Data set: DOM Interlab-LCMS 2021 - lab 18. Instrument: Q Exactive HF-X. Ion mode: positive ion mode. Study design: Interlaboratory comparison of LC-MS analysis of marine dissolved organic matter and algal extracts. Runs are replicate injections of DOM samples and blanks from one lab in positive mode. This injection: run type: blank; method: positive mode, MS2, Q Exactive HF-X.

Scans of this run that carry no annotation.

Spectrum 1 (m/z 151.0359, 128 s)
<m_z>89.0603 100.0249 105.0038 107.0860 110.0092 111.9688 121.0288 122.0321 128.0196 129.0201 130.9667 149.0236 149.0599</m_z>
<RelativeIntensity>2 7 3 2 4 3 14 2 22 3 2 100 3</RelativeIntensity>

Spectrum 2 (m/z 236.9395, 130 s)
<m_z>55.9352 57.0343 87.0447 90.9772 113.9641 117.0550 134.9041 159.0654 160.0686 177.0550 179.1070 183.9123 185.9283 195.9124 201.9230 212.9647 213.9230 214.9150 235.1694 236.9389</m_z>
<RelativeIntensity>3 5 2 9 3 2 2 100 8 4 4 10 2 3 3 2 29 2 14 6</RelativeIntensity>

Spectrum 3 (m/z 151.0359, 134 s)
<m_z>89.0603 100.0249 105.0038 107.0860 110.0091 111.9687 121.0288 122.0196 122.0321 128.0195 129.0200 149.0235 149.0598</m_z>
<RelativeIntensity>3 7 3 3 4 3 13 2 2 23 3 100 3</RelativeIntensity>

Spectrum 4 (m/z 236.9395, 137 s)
<m_z>55.9352 57.0343 89.0603 90.9772 113.9640 159.0653 160.0686 179.1069 183.9124 185.9277 195.9124 201.9223 213.9229 214.9144 231.9332 235.1692 236.9383</m_z>
<RelativeIntensity>5 5 2 9 2 100 10 3 11 2 3 3 35 2 3 15 6</RelativeIntensity>

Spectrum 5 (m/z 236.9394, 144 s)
<m_z>55.9351 57.0343 57.0706 90.9772 113.9640 117.0550 159.0653 160.0687 177.0548 179.1068 183.9124 185.9279 195.9122 201.9230 203.9386 212.9147 212.9644 213.9231 214.9146 231.9333 235.1694 236.9388</m_z>
<RelativeIntensity>4 6 3 10 2 2 100 8 2 3 10 2 4 4 2 2 3 34 3 3 18 6</RelativeIntensity>

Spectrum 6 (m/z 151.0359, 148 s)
<m_z>65.0393 82.0145 89.0604 100.0249 105.0038 107.0860 110.0091 111.9688 121.0288 122.0321 128.0196 129.0200 146.0300 149.0236 149.0599</m_z>
<RelativeIntensity>2 2 3 8 3 2 5 4 14 2 24 3 2 100 3</RelativeIntensity>

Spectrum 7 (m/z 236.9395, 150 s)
<m_z>55.9352 57.0343 87.0446 89.0603 90.9772 113.9640 117.0546 159.0653 160.0687 177.0548 179.1067 183.9124 185.9279 195.9121 201.9229 212.9646 213.9230 214.9232 231.9338 235.1694 236.9388</m_z>
<RelativeIntensity>4 7 3 2 8 3 3 100 7 8 3 12 3 3 2 3 33 2 2 15 6</RelativeIntensity>

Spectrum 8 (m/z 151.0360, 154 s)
<m_z>82.0145 89.0603 100.0249 105.0038 107.0860 110.0091 111.9688 121.0288 122.0321 128.0195 129.0201 146.0300 149.0235 149.0597</m_z>
<RelativeIntensity>2 3 7 2 2 5 4 13 2 24 3 2 100 3</RelativeIntensity>

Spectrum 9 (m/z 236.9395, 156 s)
<m_z>55.9352 57.0343 73.0291 90.9773 113.9641 159.0654 160.0686 177.0550 179.1070 183.9125 185.9283 195.9125 201.9229 212.9648 213.9231 214.9147 231.9336 235.1324 235.1695 236.9389</m_z>
<RelativeIntensity>5 5 3 10 2 100 9 2 3 12 3 3 2 2 33 2 2 2 13 7</RelativeIntensity>

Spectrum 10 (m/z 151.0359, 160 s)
<m_z>82.0145 89.0603 100.0249 105.0038 107.0860 110.0091 111.9688 121.0288 128.0196 129.0200 146.0301 149.0236 149.0598</m_z>
<RelativeIntensity>2 3 7 3 2 5 4 13 25 3 2 100 3</RelativeIntensity>

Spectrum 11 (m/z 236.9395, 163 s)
<m_z>55.9352 57.0343 57.0707 73.0291 87.0447 89.0604 90.9773 113.9642 159.0654 160.0688 169.9330 177.0548 179.1070 183.9124 195.9128 213.9231 231.9337 235.1696 236.9389</m_z>
<RelativeIntensity>4 7 2 2 2 3 9 2 100 8 2 2 4 10 3 26 2 13 6</RelativeIntensity>

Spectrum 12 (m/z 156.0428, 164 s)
<m_z>72.9378 90.9483 106.9924 109.1017 113.9641 115.9645 125.0028 131.9744 156.0422</m_z>
<RelativeIntensity>30 6 9 2 100 6 8 17 4</RelativeIntensity>

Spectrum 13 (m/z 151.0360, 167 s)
<m_z>82.0145 89.0603 100.0249 105.0038 107.0860 110.0091 111.9688 121.0288 122.0321 128.0195 129.0201 146.0301 149.0235 149.0599</m_z>
<RelativeIntensity>2 3 8 3 2 5 4 13 2 26 3 2 100 2</RelativeIntensity>

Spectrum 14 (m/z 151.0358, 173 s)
<m_z>82.0145 86.9933 89.0604 100.0249 105.0038 107.0860 110.0091 111.9688 121.0288 122.0321 128.0196 129.0201 146.0301 149.0236 149.0598</m_z>
<RelativeIntensity>3 2 4 8 3 2 6 4 13 2 27 3 2 100 2</RelativeIntensity>

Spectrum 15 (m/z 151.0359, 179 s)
<m_z>65.0393 82.0145 86.9933 89.0603 100.0249 105.0037 107.0860 110.0091 111.9688 121.0288 122.0321 128.0195 129.0200 146.0301 149.0235 149.0597</m_z>
<RelativeIntensity>2 3 2 3 8 3 2 6 4 13 2 28 3 2 100 2</RelativeIntensity>

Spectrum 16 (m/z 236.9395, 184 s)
<m_z>55.9352 57.0343 89.0603 90.9772 159.0653 160.0688 169.9334 179.1066 183.9124 195.9121 201.9231 213.9230 235.1693 236.9385</m_z>
<RelativeIntensity>3 5 2 8 100 9 2 2 9 2 2 22 11 5</RelativeIntensity>

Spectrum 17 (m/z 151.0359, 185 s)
<m_z>65.0393 82.0144 86.9933 89.0603 100.0249 105.0038 107.0860 110.0091 111.9688 121.0288 122.0321 128.0195 129.0200 146.0301 149.0235 149.0598</m_z>
<RelativeIntensity>2 3 2 3 8 3 2 6 5 13 2 28 3 2 100 2</RelativeIntensity>

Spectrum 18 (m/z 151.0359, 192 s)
<m_z>82.0145 86.9933 89.0603 100.0249 105.0038 107.0860 110.0091 111.9688 121.0288 122.0321 128.0196 129.0201 146.0301 149.0236 149.0598</m_z>
<RelativeIntensity>3 2 4 9 3 2 6 4 13 2 29 3 2 100 2</RelativeIntensity>

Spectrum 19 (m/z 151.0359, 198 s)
<m_z>82.0145 86.9933 89.0603 100.0249 105.0038 107.0860 110.0091 111.9687 121.0288 122.0321 128.0195 129.0201 130.0171 146.0300 149.0235 149.0598</m_z>
<RelativeIntensity>3 2 4 9 3 2 7 4 13 2 32 3 2 3 100 2</RelativeIntensity>

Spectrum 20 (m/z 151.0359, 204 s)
<m_z>82.0145 86.9933 89.0603 100.0249 105.0038 110.0091 111.9688 121.0288 122.0321 128.0195 129.0200 146.0300 149.0235 149.0599</m_z>
<RelativeIntensity>3 2 3 9 3 7 5 13 2 30 3 2 100 2</RelativeIntensity>

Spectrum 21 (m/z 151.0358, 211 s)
<m_z>82.0144 86.9933 89.0603 100.0249 105.0037 107.0860 110.0091 111.9687 121.0288 122.0321 128.0195 129.0200 146.0300 149.0235 149.0598</m_z>
<RelativeIntensity>3 2 4 9 4 2 6 4 13 2 30 3 3 100 2</RelativeIntensity>

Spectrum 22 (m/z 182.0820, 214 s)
<m_z>56.9430 72.9378 90.9483 97.9693 111.9687 113.9641 130.9665 131.9745 139.9634 140.9618 141.9588 159.9693 165.0548 182.0815</m_z>
<RelativeIntensity>3 12 3 16 6 100 2 9 3 2 50 16 11 3</RelativeIntensity>

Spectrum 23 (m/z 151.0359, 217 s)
<m_z>100.0249 110.0091 111.9688 121.0288 122.0321 128.0195 149.0235</m_z>
<RelativeIntensity>4 3 3 14 2 15 100</RelativeIntensity>

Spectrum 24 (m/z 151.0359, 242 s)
<m_z>82.0145 86.9933 89.0603 91.0548 93.0705 100.0249 105.0038 107.0860 110.0091 111.9688 119.0859 121.0288 128.0195 129.0200 130.0170 146.0300 149.0235 149.0598</m_z>
<RelativeIntensity>3 2 3 6 2 10 4 2 7 5 4 14 32 4 2 3 100 2</RelativeIntensity>

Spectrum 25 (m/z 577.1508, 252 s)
<m_z>200.1182 290.0587 403.0596 404.0683 405.0747 418.1195 419.1278 428.1046 429.1084 446.1153 447.1214 448.1247 461.1740 471.1595 489.1702 490.1729 491.1745 533.1588 577.1495</m_z>
<RelativeIntensity>3 4 3 14 5 2 2 10 4 33 20 4 2 8 100 27 3 2 5</RelativeIntensity>

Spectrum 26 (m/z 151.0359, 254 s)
<m_z>82.0144 86.9933 89.0603 91.0548 100.0249 105.0038 107.0860 110.0091 111.9688 119.0859 121.0287 122.0321 123.0807 128.0195 129.0199 146.0300 149.0235</m_z>
<RelativeIntensity>3 3 4 5 10 4 2 8 5 3 13 3 2 31 3 3 100</RelativeIntensity>

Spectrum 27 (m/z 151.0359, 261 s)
<m_z>82.0144 86.9933 89.0603 91.0548 93.0704 100.0249 105.0038 107.0860 110.0091 111.9688 119.0859 121.0288 122.0321 128.0195 129.0199 146.0300 149.0235 149.0597</m_z>
<RelativeIntensity>4 2 3 4 2 10 4 2 8 5 2 14 2 32 3 3 100 2</RelativeIntensity>

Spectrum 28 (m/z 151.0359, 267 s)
<m_z>65.0393 82.0145 86.9933 89.0603 91.0549 93.0705 100.0249 105.0038 107.0860 109.0653 110.0091 111.9688 119.0859 121.0288 122.0322 128.0196 129.0200 130.0171 146.0301 149.0236</m_z>
<RelativeIntensity>2 3 2 3 4 2 10 3 2 2 7 6 2 13 2 33 3 2 3 100</RelativeIntensity>

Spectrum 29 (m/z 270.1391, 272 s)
<m_z>72.0452 84.9603 109.1016 174.9003 186.2219 192.9110 196.0654 214.0759 215.0803 216.0716 220.9057 229.0163 230.8905 247.0264 248.9008 266.9117 268.1530 270.1384</m_z>
<RelativeIntensity>1 2 1 2 2 3 4 31 2 1 2 1 1 3 3 1 1 100</RelativeIntensity>

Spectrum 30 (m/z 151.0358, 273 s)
<m_z>82.0144 86.9933 89.0603 91.0548 93.0705 100.0248 105.0038 107.0860 110.0091 111.0809 111.9687 121.0288 122.0321 128.0195 129.0200 130.0171 146.0299 149.0235 149.0598</m_z>
<RelativeIntensity>4 3 4 4 4 10 4 2 8 3 5 13 2 33 3 2 3 100 2</RelativeIntensity>

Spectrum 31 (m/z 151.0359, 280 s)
<m_z>82.0144 86.9933 89.0603 91.0548 93.0704 100.0249 105.0037 110.0091 111.0808 111.9687 121.0287 122.0321 128.0195 129.0198 130.0170 146.0300 149.0235</m_z>
<RelativeIntensity>3 3 4 4 5 11 4 8 5 5 13 2 35 3 2 3 100</RelativeIntensity>

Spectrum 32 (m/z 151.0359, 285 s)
<m_z>82.0144 86.9933 89.0603 91.0548 93.0704 100.0249 105.0038 107.0860 110.0091 111.9688 121.0287 122.0321 128.0195 129.0199 130.0171 146.0300 149.0235 149.0598</m_z>
<RelativeIntensity>4 3 4 3 2 11 4 2 8 5 13 2 34 3 2 3 100 2</RelativeIntensity>

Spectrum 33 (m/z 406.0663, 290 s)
<m_z>58.0659 91.9231 102.0132 210.0679 211.0710 211.0836 218.0729 236.0837 238.0992 266.1169 288.9860 290.9837 346.0446 347.0479 348.0424 364.0552 366.0524 406.0651</m_z>
<RelativeIntensity>3 1 1 8 1 1 1 2 1 1 1 1 2 1 1 1 1 100</RelativeIntensity>

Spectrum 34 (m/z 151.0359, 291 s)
<m_z>82.0144 86.9933 89.0603 91.0548 93.0705 100.0249 105.0038 107.0860 110.0091 111.9687 121.0288 122.0321 128.0195 129.0200 130.0171 146.0301 149.0235 149.0597</m_z>
<RelativeIntensity>3 3 4 3 2 11 4 2 6 5 14 2 34 4 2 3 100 2</RelativeIntensity>

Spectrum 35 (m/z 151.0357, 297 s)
<m_z>82.0144 86.9932 89.0603 91.0548 100.0248 105.0037 107.0860 110.0091 111.9687 118.0352 121.0287 122.0320 128.0195 129.0199 130.0171 146.0300 149.0235</m_z>
<RelativeIntensity>3 3 4 3 11 4 2 7 5 2 13 2 36 4 2 3 100</RelativeIntensity>

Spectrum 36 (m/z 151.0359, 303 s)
<m_z>65.0393 82.0144 86.9933 89.0603 91.0548 93.0705 100.0248 105.0037 107.0860 110.0091 111.9687 121.0287 128.0195 129.0199 130.0170 146.0300 149.0235</m_z>
<RelativeIntensity>2 4 2 3 2 2 10 4 2 8 5 13 32 3 2 3 100</RelativeIntensity>

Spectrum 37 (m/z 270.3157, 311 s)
<m_z>82.0658 84.9603 93.0704 105.0339 122.0967 138.0550 150.0915 184.0605 186.2218 192.9108 196.0653 214.0758 215.0800 216.0716 220.9059 226.1075 248.9006 270.3155</m_z>
<RelativeIntensity>19 3 3 14 5 5 15 4 3 4 3 100 6 3 3 6 5 67</RelativeIntensity>

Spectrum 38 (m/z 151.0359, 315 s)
<m_z>82.0144 86.9933 89.0603 91.0548 100.0248 105.0038 107.0860 110.0091 111.9688 121.0287 122.0321 128.0195 129.0200 130.0171 146.0300 149.0235 149.0599 149.1092</m_z>
<RelativeIntensity>3 3 3 2 11 4 2 8 5 13 2 35 4 2 3 100 2 4</RelativeIntensity>

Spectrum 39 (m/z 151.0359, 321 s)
<m_z>65.0393 82.0144 86.9933 89.0603 91.0549 93.0705 100.0249 105.0038 110.0091 111.9688 121.0288 122.0321 128.0195 129.0200 130.0171 146.0300 149.0235</m_z>
<RelativeIntensity>2 4 3 4 2 2 10 4 8 5 13 2 35 4 2 3 100</RelativeIntensity>

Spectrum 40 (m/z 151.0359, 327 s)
<m_z>82.0145 86.9933 89.0604 91.0548 93.0705 100.0249 105.0038 107.0860 110.0091 111.9688 118.0353 121.0288 122.0321 123.0808 128.0196 129.0201 130.0171 146.0300 149.0236 149.0599</m_z>
<RelativeIntensity>4 3 4 3 2 11 4 2 10 6 2 14 2 2 38 5 2 3 100 2</RelativeIntensity>

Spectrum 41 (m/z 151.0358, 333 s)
<m_z>82.0144 86.9933 89.0603 91.0547 100.0248 105.0037 107.0859 110.0091 111.9687 121.0287 128.0195 129.0199 130.0170 146.0299 149.0235 149.0597</m_z>
<RelativeIntensity>4 3 4 2 11 4 2 9 5 13 37 4 2 3 100 2</RelativeIntensity>

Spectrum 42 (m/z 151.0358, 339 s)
<m_z>82.0144 86.9933 89.0603 91.0548 93.0704 100.0248 105.0037 107.0860 110.0091 111.9687 121.0287 128.0195 129.0200 130.0170 146.0299 149.0235 149.0597</m_z>
<RelativeIntensity>4 3 4 2 2 11 4 2 8 5 12 36 4 2 3 100 2</RelativeIntensity>

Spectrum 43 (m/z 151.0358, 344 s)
<m_z>82.0144 86.9933 89.0602 100.0248 105.0037 107.0859 110.0091 111.9687 121.0287 128.0195 129.0200 130.0170 146.0299 149.0235</m_z>
<RelativeIntensity>4 3 4 11 4 2 8 5 13 36 4 2 3 100</RelativeIntensity>

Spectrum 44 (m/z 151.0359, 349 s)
<m_z>65.0393 82.0144 86.9933 89.0603 91.0548 93.0704 100.0248 105.0037 107.0859 110.0091 111.9687 121.0287 122.0320 128.0195 129.0199 130.0170 146.0300 149.0235 149.0599</m_z>
<RelativeIntensity>2 5 3 4 2 2 11 4 3 10 6 13 2 39 4 2 3 100 3</RelativeIntensity>

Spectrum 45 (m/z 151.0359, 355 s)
<m_z>65.0393 82.0145 86.9933 89.0603 91.0548 100.0249 105.0038 105.0340 107.0860 110.0091 111.9687 121.0287 122.0321 128.0195 129.0200 130.0171 146.0300 149.0235 149.0599</m_z>
<RelativeIntensity>2 4 3 3 2 11 4 5 2 9 6 13 2 35 4 2 2 100 9</RelativeIntensity>

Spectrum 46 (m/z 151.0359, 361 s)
<m_z>82.0145 86.9933 89.0603 93.0705 100.0249 105.0038 107.0860 110.0091 111.9688 121.0288 122.0321 128.0195 129.0200 130.0170 146.0300 149.0236 149.0599 149.1327</m_z>
<RelativeIntensity>4 3 4 3 11 4 3 9 4 13 2 38 5 3 3 100 2 3</RelativeIntensity>

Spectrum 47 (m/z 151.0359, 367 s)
<m_z>82.0145 86.9933 89.0603 93.0705 100.0249 105.0038 107.0860 110.0091 111.9688 121.0288 122.0321 128.0195 129.0200 130.0170 146.0300 149.0236 149.0599</m_z>
<RelativeIntensity>4 3 4 2 11 4 2 9 5 14 2 39 4 3 3 100 2</RelativeIntensity>

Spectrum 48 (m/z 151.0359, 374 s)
<m_z>65.0393 82.0144 86.9933 89.0603 91.0549 93.0705 100.0249 105.0038 107.0860 110.0091 111.9687 121.0288 122.0321 128.0195 129.0200 130.0171 146.0300 149.0235 151.0356</m_z>
<RelativeIntensity>2 4 3 4 2 2 12 4 2 9 5 13 2 40 5 2 3 100 2</RelativeIntensity>

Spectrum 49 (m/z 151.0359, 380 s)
<m_z>82.0145 86.9933 89.0603 93.0705 100.0249 105.0038 107.0860 109.0653 110.0091 111.9688 118.0353 121.0288 122.0321 128.0195 129.0200 130.0171 146.0301 149.0236 149.0599 151.0356</m_z>
<RelativeIntensity>4 3 3 3 11 4 2 2 8 5 2 13 2 37 4 2 3 100 2 2</RelativeIntensity>

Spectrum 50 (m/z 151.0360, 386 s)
<m_z>65.0393 82.0145 86.9933 89.0603 93.0705 100.0249 105.0038 107.0860 110.0092 111.9688 121.0288 122.0321 128.0196 129.0201 130.0171 146.0301 149.0236</m_z>
<RelativeIntensity>2 4 3 4 3 11 4 3 9 6 14 2 37 4 2 3 100</RelativeIntensity>

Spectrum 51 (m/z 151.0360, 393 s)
<m_z>65.0393 82.0144 86.9933 89.0603 91.0548 93.0705 100.0248 105.0037 107.0860 110.0091 111.9687 121.0287 122.0320 128.0195 129.0200 130.0171 146.0300 149.0235 149.0599 151.0355</m_z>
<RelativeIntensity>2 4 3 4 2 2 12 4 2 9 6 13 2 39 5 2 3 100 2 2</RelativeIntensity>
